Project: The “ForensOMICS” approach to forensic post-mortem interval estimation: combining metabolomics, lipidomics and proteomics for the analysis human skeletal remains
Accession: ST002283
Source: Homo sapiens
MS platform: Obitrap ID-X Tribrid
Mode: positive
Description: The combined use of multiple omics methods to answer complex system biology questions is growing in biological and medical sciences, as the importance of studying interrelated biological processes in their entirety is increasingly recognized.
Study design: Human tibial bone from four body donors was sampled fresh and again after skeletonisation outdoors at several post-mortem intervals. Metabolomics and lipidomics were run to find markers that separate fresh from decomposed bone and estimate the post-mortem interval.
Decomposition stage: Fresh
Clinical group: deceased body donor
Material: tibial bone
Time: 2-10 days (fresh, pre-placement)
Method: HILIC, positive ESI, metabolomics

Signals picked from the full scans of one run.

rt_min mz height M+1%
3.59 171.076 7.1e5 5
3.59 432.279 4.3e5 -
3.59 388.254 4.2e5 18
3.63 246.169 1.2e6 13
3.67 231.133 7.1e5 11
3.68 253.115 1.4e6 12
3.71 513.816 4.0e5 15
3.71 116.070 3.9e5 -
3.75 174.123 3.9e6 8
3.84 184.107 4.9e5 10
3.86 130.159 1.1e6 -
3.86 293.243 3.8e5 17
3.93 421.169 7.4e5 17
3.93 392.190 5.2e5 -
3.93 172.107 3.9e5 -
3.94 222.084 8.6e5 10
3.94 399.187 3.9e5 16
3.98 496.338 4.4e5 29
3.99 159.076 3.9e6 6
3.99 113.070 7.0e5 5
3.99 201.159 4.5e5 8
3.99 327.165 4.4e5 -
3.99 366.174 4.4e5 13
4.04 524.370 6.5e5 31
4.06 102.102 6.9e6 0
4.07 130.086 3.0e6 7
4.09 203.138 6.5e5 8
4.10 102.102 1.5e6 -
4.10 114.054 4.7e5 -
4.11 101.059 9.7e5 8
4.11 130.158 9.1e5 -
4.11 153.063 4.7e5 -
4.11 645.965 4.1e5 45
4.12 126.054 5.8e5 -
4.12 522.354 4.6e5 26
4.12 118.086 4.2e5 -
4.13 160.108 8.5e7 6
4.13 161.104 9.4e5 6
4.13 128.081 5.0e5 -
4.13 711.503 3.9e5 -
4.18 270.144 5.7e5 -
4.19 231.133 4.4e5 11
4.20 140.081 1.4e6 8
4.22 130.159 1.3e6 -
4.27 203.138 2.0e6 8
4.27 196.069 8.6e5 7
4.31 130.159 8.8e5 -
4.36 496.339 1.7e6 26
4.36 130.159 8.1e5 -
4.39 201.159 6.0e5 11
4.42 459.084 1.1e6 17
4.42 523.046 4.8e5 25
4.46 222.084 1.1e6 10
4.47 296.043 1.5e6 10
4.47 238.043 1.0e6 -
4.47 418.058 1.0e6 14
4.47 689.490 4.3e5 -
4.47 549.916 4.1e5 -
4.50 571.427 8.6e5 28
4.50 659.981 7.1e5 -
4.50 726.020 6.5e5 48
4.50 293.121 6.3e5 -
4.50 748.033 6.0e5 -
4.50 527.401 5.5e5 63
4.50 432.279 5.1e5 24
4.50 601.438 5.0e5 -
4.50 476.305 4.8e5 -
4.50 770.046 4.7e5 60
4.50 240.041 4.7e5 -
4.50 792.059 4.2e5 -
4.50 535.398 4.1e5 -
4.50 237.035 4.0e5 -
4.50 579.926 3.9e5 -
4.50 813.570 3.8e5 -
4.50 689.991 3.8e5 52
4.53 170.081 4.6e5 10
4.55 130.159 1.3e6 -
4.64 242.149 7.3e5 15
4.69 127.097 2.1e6 5
4.69 130.158 9.8e5 -
4.69 112.086 6.0e5 -
4.70 238.079 1.0e6 10
4.75 130.159 8.9e5 -
4.75 293.121 6.8e5 12
4.79 254.113 4.5e5 -
4.80 112.086 2.1e6 6
4.86 136.061 1.4e6 5
4.87 329.181 9.5e5 13
4.90 128.081 6.5e6 6
4.91 130.158 9.9e5 -
4.95 267.105 3.7e5 12
4.96 130.159 1.1e6 -
5.02 130.158 9.2e5 -
5.08 137.045 8.1e6 -
5.12 159.027 2.0e6 6
5.12 492.244 1.3e6 29
5.12 130.159 1.1e6 -
5.13 137.045 2.0e7 5
5.19 114.066 4.6e7 4
5.19 227.124 2.3e6 7
5.19 130.158 9.0e5 -
5.21 115.063 4.4e5 4
5.21 136.048 6.7e5 -
5.26 115.069 7.2e5 -
5.31 130.159 1.1e6 -
5.31 126.054 5.0e5 -
5.36 593.440 7.0e5 -
5.36 667.477 5.1e5 31
5.36 601.438 4.5e5 -
5.36 770.046 4.4e5 -
5.36 571.929 4.1e5 11
5.45 130.158 1.0e6 -
5.46 104.107 1.4e8 6
5.46 105.103 5.6e5 -
5.46 103.808 4.1e5 -
5.47 126.054 6.4e5 -
5.47 104.107 1.5e8 6
5.49 173.459 7.0e5 -
5.52 104.107 6.8e7 1
5.59 105.110 1.5e6 -
5.59 733.516 3.8e5 -
5.66 130.159 1.2e6 10
5.67 725.519 7.7e5 79
5.67 645.464 5.3e5 65
5.67 791.558 4.3e5 87
5.68 659.480 9.8e5 31
5.68 615.453 9.3e5 61
5.68 681.492 8.8e5 80
5.68 703.506 8.4e5 70
5.68 747.532 6.5e5 86
5.68 549.414 6.4e5 26
5.68 769.545 5.6e5 -
5.68 667.477 5.3e5 30
5.68 579.425 4.4e5 63
5.68 623.451 4.4e5 36
5.68 571.929 4.3e5 11
5.68 557.412 3.8e5 -
5.72 156.076 5.5e5 7
5.72 126.054 4.4e5 -
5.75 137.045 8.5e5 5
5.80 130.158 9.9e5 -
5.84 146.081 6.5e5 -
5.84 202.179 3.7e5 7
5.88 130.158 1.2e6 -
5.88 494.810 9.0e5 13
5.88 471.794 5.0e5 11
5.92 130.158 1.1e6 -
5.93 432.279 4.7e5 23
5.93 313.150 4.5e5 17
5.93 476.305 4.4e5 -
5.94 637.467 9.7e5 71
5.94 593.440 8.0e5 71
5.94 659.981 7.6e5 13
5.94 335.132 5.6e5 17
5.94 601.438 4.9e5 -
5.94 689.490 4.8e5 -
5.94 388.254 4.8e5 -
5.94 527.401 4.6e5 -
5.94 711.503 4.0e5 -
5.94 549.916 3.8e5 9
5.98 126.054 4.9e5 -
6.19 130.097 8.9e6 5
6.19 112.086 1.6e6 7
6.23 198.159 4.3e5 8
6.23 149.128 4.1e5 -
6.30 217.129 1.3e6 10
6.42 130.158 1.0e6 -
6.50 130.159 1.4e6 -
6.52 303.883 4.9e5 -
6.52 453.784 4.2e5 13
6.54 126.054 3.9e5 -
6.55 493.228 1.4e6 26
6.55 130.159 1.0e6 -
6.58 229.154 3.9e5 12
6.63 309.237 6.0e5 17
6.63 146.117 5.9e5 9
6.65 238.079 9.2e5 -
6.66 216.097 8.0e5 9
6.69 199.071 5.0e5 -
6.77 145.097 4.0e5 -
6.79 137.070 3.8e6 8
6.79 549.265 1.1e6 29
6.79 712.328 5.3e5 43
6.79 114.066 3.8e5 -
6.82 172.119 1.2e6 6
6.85 493.228 3.4e6 26
6.87 190.143 7.9e5 -
6.87 154.108 7.9e5 7
6.87 275.159 5.9e5 15
7.00 112.050 1.4e6 4
7.04 178.143 4.3e5 8
7.08 130.159 6.9e5 -
7.08 330.165 4.7e5 16
7.12 494.810 1.8e6 15
7.12 471.795 9.5e5 13
7.12 303.883 6.1e5 8
7.23 130.159 8.6e5 -
7.29 713.312 3.8e5 35
7.30 137.070 9.3e5 6
7.30 130.159 7.3e5 -
7.32 118.097 1.2e6 5
7.36 116.081 2.0e6 4
7.36 550.249 1.9e6 27
7.36 130.158 9.4e5 -
7.36 145.097 4.4e5 -
7.40 329.149 4.8e5 22
7.50 146.092 1.2e6 6
7.50 141.065 7.4e5 8
7.50 123.055 3.7e5 6
7.51 159.124 7.2e5 6
7.54 130.159 6.3e5 -
7.54 215.138 6.3e5 15
7.59 713.312 6.3e5 37
7.62 164.128 4.0e5 8
7.70 313.150 1.1e6 16
7.70 358.208 4.0e5 22
7.70 335.132 3.9e5 14
7.70 406.169 3.8e5 21
7.71 384.187 8.7e5 18
7.76 550.249 1.9e6 29
7.77 186.123 8.4e5 10
7.80 130.159 5.1e5 -
7.96 338.049 4.6e5 -
7.96 713.065 3.9e5 13
7.97 150.112 6.2e5 8
7.98 159.124 2.2e6 6
7.99 130.159 3.9e5 -
8.07 132.101 1.0e6 -
8.09 130.159 3.9e5 -
8.10 166.086 1.7e6 10
8.11 120.080 9.2e5 8
8.14 145.108 4.4e6 6
8.15 290.846 1.7e6 4
8.15 206.885 1.2e6 2
8.15 122.924 9.5e5 -
8.15 542.730 8.3e5 8
8.15 241.997 8.2e5 10
8.15 458.769 5.8e5 11
8.15 128.081 5.3e5 7
8.31 186.123 4.4e5 13
8.34 132.101 1.5e6 6
8.34 286.175 4.5e5 11
8.37 144.101 2.3e6 7
8.39 144.102 1.3e6 13
8.42 144.101 1.0e6 -
8.43 118.086 2.4e6 1
8.63 229.154 9.0e5 11
8.65 162.112 6.9e6 8
8.78 138.054 6.2e5 8
8.93 299.182 3.8e5 13
8.95 216.145 8.7e5 9
8.96 309.152 4.2e5 10
8.97 226.951 9.5e6 4
8.97 430.913 3.6e6 7
8.97 362.926 2.4e6 7
8.97 498.900 2.4e6 7
8.97 566.887 2.4e6 8
8.97 158.964 2.3e6 2
8.97 634.874 1.9e6 12
8.97 770.849 1.7e6 15
8.97 838.836 1.7e6 12
8.97 702.862 1.6e6 13
8.97 906.823 1.4e6 16
8.97 974.810 1.2e6 16
8.97 940.817 6.9e5 16
8.97 804.842 6.0e5 13
8.97 294.938 5.1e5 6
8.98 872.829 6.0e5 18
9.05 118.086 4.6e5 6
9.14 202.129 1.8e6 7
9.15 160.034 4.3e5 8
9.16 116.070 5.8e6 6
9.17 392.190 4.5e5 21
9.17 273.166 3.9e5 10
9.18 265.126 8.9e5 11
9.18 270.155 6.2e5 11
9.18 448.179 5.7e5 17
9.18 243.144 4.5e5 12
9.20 125.986 4.9e5 -
9.31 187.107 4.6e5 9
9.46 126.022 1.2e6 2
9.46 169.985 7.8e5 3
9.56 143.081 3.0e6 6
9.58 226.951 6.8e5 4
9.61 130.159 3.7e5 -
9.65 265.126 5.9e5 12
9.81 132.076 6.9e6 4
9.82 307.137 6.0e5 12
9.82 244.128 4.8e5 10
9.83 285.155 4.3e5 12
9.97 168.074 4.3e5 6
9.98 126.055 4.9e5 -
10.18 159.076 1.3e6 7
10.35 322.148 4.3e5 15
10.38 126.055 4.5e5 -
10.56 126.054 4.5e5 -
10.62 126.055 4.4e5 -
10.73 285.203 3.9e5 12
10.74 126.055 4.6e5 -
10.78 126.055 5.5e5 -
10.91 126.055 6.0e5 -
11.09 126.055 5.7e5 -
11.25 188.150 4.0e5 8
11.37 126.055 6.0e5 -
11.57 126.055 6.8e5 -
11.65 126.055 6.1e5 -
11.82 126.055 6.7e5 -
11.90 126.055 8.0e5 -
12.00 494.811 2.6e6 -
12.00 471.795 1.7e6 -
12.00 470.811 7.2e5 -
12.00 489.805 6.6e5 -
12.00 303.883 5.0e5 -
12.00 184.985 3.7e5 -
12.12 126.055 8.1e5 -
12.28 125.986 3.8e5 -
12.44 126.055 8.8e5 -
12.69 126.055 9.9e5 -
12.78 126.055 9.9e5 -
12.87 125.986 3.8e5 -
12.91 126.055 1.3e6 -
12.98 151.035 4.6e5 -
13.11 126.055 1.1e6 -
13.23 125.986 4.3e5 -
13.28 126.055 1.4e6 -
13.39 126.055 1.1e6 -
13.40 125.986 4.7e5 -
13.45 125.986 5.8e5 -
13.56 125.986 7.9e5 -
13.57 126.055 1.3e6 -
13.61 125.986 1.6e6 -
13.68 126.055 1.1e6 -
13.72 125.986 3.6e6 -
13.73 143.996 1.3e6 4
13.73 255.943 6.1e5 6
13.73 282.904 3.8e5 -
13.77 167.012 8.8e5 6
13.78 125.986 4.1e6 3
13.78 232.927 5.5e5 -
13.78 214.917 5.5e5 -
14.01 126.055 1.7e6 -
14.09 125.986 1.7e6 -
14.29 125.986 1.5e6 -
14.44 126.055 1.7e6 -
14.49 125.986 1.7e6 -
14.68 125.986 1.3e6 -
